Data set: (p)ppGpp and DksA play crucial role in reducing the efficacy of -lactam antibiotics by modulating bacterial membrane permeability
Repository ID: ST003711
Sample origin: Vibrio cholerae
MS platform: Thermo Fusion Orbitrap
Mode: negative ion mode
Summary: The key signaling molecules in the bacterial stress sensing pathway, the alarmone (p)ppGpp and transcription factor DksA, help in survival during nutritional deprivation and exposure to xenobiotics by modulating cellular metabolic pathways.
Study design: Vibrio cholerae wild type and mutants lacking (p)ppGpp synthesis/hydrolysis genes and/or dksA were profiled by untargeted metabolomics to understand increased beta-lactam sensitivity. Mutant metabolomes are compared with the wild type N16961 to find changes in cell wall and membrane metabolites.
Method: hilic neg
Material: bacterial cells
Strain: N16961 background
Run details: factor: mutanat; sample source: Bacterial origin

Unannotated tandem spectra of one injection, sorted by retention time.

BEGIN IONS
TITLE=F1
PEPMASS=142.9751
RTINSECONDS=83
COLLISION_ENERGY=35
80.9164 7
59.0135 100
END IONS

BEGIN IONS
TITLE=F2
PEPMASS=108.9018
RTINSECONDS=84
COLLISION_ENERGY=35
53.5488 100
END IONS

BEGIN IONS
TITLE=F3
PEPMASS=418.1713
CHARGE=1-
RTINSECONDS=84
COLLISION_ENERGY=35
78.9185 100
END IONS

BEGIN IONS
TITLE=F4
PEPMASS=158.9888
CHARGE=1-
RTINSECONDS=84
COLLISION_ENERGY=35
61.0178 7
60.0168 3
59.0135 100
END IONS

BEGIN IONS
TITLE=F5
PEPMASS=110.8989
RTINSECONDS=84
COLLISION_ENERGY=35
104.0766 92
67.0187 89
66.1521 100
59.5191 95
52.7895 96
END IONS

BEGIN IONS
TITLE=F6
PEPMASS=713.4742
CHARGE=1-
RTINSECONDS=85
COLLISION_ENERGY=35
713.4725 100
683.8875 6
556.5422 6
541.2409 6
481.0726 6
304.7021 6
270.0227 5
110.8984 7
108.9013 7
92.9278 6
END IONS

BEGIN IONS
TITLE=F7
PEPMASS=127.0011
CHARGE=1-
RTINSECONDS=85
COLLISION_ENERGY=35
116.0551 5
111.3817 4
106.6312 5
98.4226 4
94.1941 5
93.4792 4
83.0499 5
79.6322 5
65.2554 4
59.0135 100
END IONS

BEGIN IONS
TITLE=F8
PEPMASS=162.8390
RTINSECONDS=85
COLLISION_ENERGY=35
162.8385 100
106.8573 17
89.0276 20
76.0222 18
END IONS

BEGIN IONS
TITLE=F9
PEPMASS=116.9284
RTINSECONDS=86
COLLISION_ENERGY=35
116.9281 78
99.9254 100
73.0290 16
71.0497 18
59.0135 45
END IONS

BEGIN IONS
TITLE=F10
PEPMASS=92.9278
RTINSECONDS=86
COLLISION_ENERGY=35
87.6945 70
79.1071 70
74.8438 77
72.5462 66
64.6447 98
62.0294 62
59.0134 100
END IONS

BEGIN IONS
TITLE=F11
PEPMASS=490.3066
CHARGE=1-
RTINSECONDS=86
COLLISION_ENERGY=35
490.3051 100
422.3746 12
136.1512 10
108.9015 24
94.9247 14
92.9276 14
87.8776 10
END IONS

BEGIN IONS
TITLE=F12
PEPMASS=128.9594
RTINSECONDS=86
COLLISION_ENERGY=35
94.8803 92
70.0393 100
59.0133 100
END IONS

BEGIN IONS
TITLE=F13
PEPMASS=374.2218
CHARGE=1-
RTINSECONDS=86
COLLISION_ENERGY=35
374.2206 100
340.3070 18
116.9281 32
108.9014 41
96.0270 19
94.9245 35
92.9275 45
78.9183 80
59.0133 22
END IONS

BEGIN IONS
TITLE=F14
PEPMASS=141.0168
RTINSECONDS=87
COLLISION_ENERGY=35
78.9185 3
59.0135 100
END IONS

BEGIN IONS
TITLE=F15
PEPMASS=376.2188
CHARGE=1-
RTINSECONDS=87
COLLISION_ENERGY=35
376.2176 42
365.9167 20
317.2227 24
214.7598 22
117.0202 22
110.8989 22
108.9012 26
80.9165 100
78.9184 25
59.0133 30
END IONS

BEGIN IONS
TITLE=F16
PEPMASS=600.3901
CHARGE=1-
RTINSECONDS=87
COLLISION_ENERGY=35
600.3892 100
567.3670 2
564.4118 3
510.3491 2
110.8983 3
108.9013 4
92.9274 3
50.9702 2
END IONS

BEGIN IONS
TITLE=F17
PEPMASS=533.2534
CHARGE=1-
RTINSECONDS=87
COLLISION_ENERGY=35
533.2526 4
235.7925 3
110.8985 7
108.9014 5
94.9247 4
92.9276 4
80.9165 100
78.9184 6
END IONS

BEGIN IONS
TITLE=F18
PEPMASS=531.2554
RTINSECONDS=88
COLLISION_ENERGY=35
392.6889 4
323.1910 4
203.7589 4
194.1812 3
160.0747 4
120.8669 3
108.9015 8
94.9246 4
92.9274 3
78.9185 100
END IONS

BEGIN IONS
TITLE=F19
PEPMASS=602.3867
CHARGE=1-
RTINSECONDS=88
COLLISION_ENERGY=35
602.3871 100
514.9536 8
462.9913 7
274.7759 8
175.9818 7
151.0279 8
115.0156 8
108.9014 9
94.9246 9
92.9273 12
END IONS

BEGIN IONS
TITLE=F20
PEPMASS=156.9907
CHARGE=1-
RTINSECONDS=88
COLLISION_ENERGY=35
59.0135 100
END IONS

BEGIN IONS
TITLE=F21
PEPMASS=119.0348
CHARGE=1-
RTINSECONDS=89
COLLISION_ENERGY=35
59.0135 100
END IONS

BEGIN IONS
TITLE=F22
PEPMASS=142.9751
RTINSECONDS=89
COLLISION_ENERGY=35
80.9163 4
59.0135 100
END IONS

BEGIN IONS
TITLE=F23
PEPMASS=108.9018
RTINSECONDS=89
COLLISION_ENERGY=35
104.2545 89
102.0501 90
94.6922 98
81.8182 85
69.4754 100
61.2316 94
END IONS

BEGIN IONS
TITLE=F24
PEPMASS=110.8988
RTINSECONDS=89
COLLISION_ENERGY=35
86.3481 89
79.3593 76
62.9652 76
55.4154 100
END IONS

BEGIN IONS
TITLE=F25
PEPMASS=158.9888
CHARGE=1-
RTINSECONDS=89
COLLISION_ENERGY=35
61.0176 5
60.0168 3
59.0135 100
END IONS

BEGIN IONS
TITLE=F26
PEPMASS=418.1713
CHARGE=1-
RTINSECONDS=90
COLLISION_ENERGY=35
394.8486 17
353.4367 21
293.2860 20
268.0605 17
189.9129 20
164.0719 19
114.9352 17
108.9015 27
81.9659 19
78.9184 100
END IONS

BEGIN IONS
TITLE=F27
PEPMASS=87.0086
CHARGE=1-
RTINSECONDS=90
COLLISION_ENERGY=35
87.0081 100
76.0342 68
66.9731 64
60.4491 63
54.5911 64
53.6971 67
END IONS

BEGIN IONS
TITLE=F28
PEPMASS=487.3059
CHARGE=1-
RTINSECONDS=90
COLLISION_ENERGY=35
487.3049 100
469.7818 2
451.3284 3
320.0024 2
189.9514 2
110.8984 4
108.9016 8
94.9245 2
61.9530 2
60.9524 2
END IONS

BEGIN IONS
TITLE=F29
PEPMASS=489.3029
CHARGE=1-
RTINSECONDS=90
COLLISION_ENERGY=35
489.3022 100
382.7372 5
310.3595 4
110.8988 11
108.9014 17
60.0290 4
END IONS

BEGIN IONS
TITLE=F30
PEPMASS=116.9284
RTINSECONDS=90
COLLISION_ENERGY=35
116.9282 69
99.9254 100
91.9189 4
90.9244 6
59.9420 5
59.0134 20
END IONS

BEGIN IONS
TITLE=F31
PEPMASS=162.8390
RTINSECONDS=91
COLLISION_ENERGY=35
162.8383 100
149.8094 5
117.8982 4
91.0473 5
END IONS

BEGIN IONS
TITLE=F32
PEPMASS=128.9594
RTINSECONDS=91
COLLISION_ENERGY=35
98.2333 77
90.8091 93
85.3596 100
80.4902 84
80.2570 86
75.2923 100
75.0351 83
70.5855 84
END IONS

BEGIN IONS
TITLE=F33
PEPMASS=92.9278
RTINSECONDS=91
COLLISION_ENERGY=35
92.9275 100
82.9115 45
66.0042 50
65.0142 94
59.0134 93
END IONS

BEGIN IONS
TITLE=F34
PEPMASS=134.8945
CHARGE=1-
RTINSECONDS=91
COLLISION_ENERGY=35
134.8942 100
99.9254 40
59.0135 2
END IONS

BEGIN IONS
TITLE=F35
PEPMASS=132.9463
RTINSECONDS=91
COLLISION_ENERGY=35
121.1139 13
115.8739 14
97.9309 28
59.0135 100
END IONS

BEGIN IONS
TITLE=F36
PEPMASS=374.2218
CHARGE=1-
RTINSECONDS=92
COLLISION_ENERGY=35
374.2204 100
164.0577 31
151.9859 22
116.9281 30
94.9247 34
92.9274 100
END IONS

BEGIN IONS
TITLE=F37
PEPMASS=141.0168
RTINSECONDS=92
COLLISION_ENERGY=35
59.0135 100
END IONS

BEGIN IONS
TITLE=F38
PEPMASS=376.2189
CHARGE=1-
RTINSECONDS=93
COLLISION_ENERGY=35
325.9429 51
162.0567 48
161.9441 48
94.9246 100
92.9276 87
60.9619 48
END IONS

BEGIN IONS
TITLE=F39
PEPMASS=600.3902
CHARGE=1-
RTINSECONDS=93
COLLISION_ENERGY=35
600.3892 100
532.2961 5
510.5244 4
507.6628 4
438.0958 4
436.5310 5
112.9695 4
95.0899 4
94.9246 6
END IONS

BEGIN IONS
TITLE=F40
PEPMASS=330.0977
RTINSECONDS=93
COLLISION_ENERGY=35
286.1762 4
108.9016 100
END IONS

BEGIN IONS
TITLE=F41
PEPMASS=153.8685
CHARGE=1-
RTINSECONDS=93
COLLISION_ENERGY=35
153.8682 100
141.0125 27
127.1804 28
85.8887 27
82.2911 30
73.3844 28
55.3702 24
END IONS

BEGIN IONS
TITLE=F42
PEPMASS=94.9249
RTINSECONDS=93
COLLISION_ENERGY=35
94.9245 36
79.9570 100
76.0593 12
67.0298 14
53.0650 11
51.9888 14
END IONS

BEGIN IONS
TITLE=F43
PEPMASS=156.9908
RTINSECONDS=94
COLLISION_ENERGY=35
59.0135 100
END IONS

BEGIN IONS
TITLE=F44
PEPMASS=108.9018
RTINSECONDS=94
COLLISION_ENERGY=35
108.9015 100
65.5106 17
61.0488 20
59.8623 19
END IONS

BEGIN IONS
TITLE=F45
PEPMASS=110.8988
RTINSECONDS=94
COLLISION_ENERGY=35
110.8988 100
90.1880 17
79.4877 18
71.5528 19
68.0803 18
60.1453 20
END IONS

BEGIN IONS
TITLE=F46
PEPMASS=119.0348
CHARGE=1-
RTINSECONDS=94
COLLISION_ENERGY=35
59.0135 100
END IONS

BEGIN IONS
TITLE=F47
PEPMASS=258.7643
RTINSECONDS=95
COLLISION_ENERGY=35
166.8531 5
124.9043 6
110.8987 83
108.9015 100
100.1210 5
81.9126 6
END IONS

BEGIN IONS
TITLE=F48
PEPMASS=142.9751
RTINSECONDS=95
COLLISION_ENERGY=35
106.8626 4
74.9484 4
59.0135 100
57.9749 4
55.0187 3
END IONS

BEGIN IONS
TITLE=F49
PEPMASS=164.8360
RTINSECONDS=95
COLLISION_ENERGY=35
164.8360 100
159.7030 17
131.2178 17
124.9358 16
115.7682 15
87.5795 19
68.7946 16
68.6775 15
50.6566 21
END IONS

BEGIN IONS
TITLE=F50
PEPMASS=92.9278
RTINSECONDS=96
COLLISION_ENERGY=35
92.9276 100
79.7355 19
79.4246 21
68.8373 20
67.1509 23
65.0140 23
50.9235 19
END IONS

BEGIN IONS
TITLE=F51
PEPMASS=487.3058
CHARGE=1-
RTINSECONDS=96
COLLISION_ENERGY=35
487.3049 100
374.0702 7
371.0868 5
337.2742 6
207.2035 6
147.1057 5
114.0894 5
110.8985 10
108.9016 8
81.0860 6
END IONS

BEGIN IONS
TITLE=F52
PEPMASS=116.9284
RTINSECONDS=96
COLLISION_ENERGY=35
116.9281 82
108.9509 8
99.9254 100
59.0134 26
END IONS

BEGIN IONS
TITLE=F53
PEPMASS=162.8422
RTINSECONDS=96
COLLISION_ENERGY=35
127.4208 83
125.0004 94
122.3467 89
104.0900 100
103.5353 96
61.8534 74
61.4803 96
56.6953 89
53.3487 77
END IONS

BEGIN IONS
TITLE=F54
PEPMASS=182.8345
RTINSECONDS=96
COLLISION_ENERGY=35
144.1082 8
108.9016 100
84.0304 8
62.0878 8
END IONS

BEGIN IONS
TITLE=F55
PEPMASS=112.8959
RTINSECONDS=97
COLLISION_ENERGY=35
110.0859 64
106.0612 68
100.0080 75
68.9954 100
60.0488 70
END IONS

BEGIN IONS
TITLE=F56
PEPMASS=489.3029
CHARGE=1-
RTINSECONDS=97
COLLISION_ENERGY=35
489.3026 100
384.4742 16
360.8794 19
302.2073 17
150.0119 17
150.0054 16
149.9990 25
108.0460 16
89.9690 16
57.9131 16
END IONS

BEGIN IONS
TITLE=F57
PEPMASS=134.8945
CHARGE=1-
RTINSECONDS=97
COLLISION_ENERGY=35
134.8942 100
107.0502 1
99.9254 37
72.9834 1
59.0134 3
END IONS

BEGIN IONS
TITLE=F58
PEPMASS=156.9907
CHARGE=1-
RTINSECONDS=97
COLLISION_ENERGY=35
59.0135 100
END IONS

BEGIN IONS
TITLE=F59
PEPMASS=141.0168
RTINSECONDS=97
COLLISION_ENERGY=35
59.0135 100
END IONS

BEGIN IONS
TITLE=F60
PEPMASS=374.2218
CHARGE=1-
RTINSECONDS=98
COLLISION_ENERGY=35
374.2218 60
338.1099 49
334.8879 38
235.0866 41
164.0568 70
87.0226 47
59.0133 100
END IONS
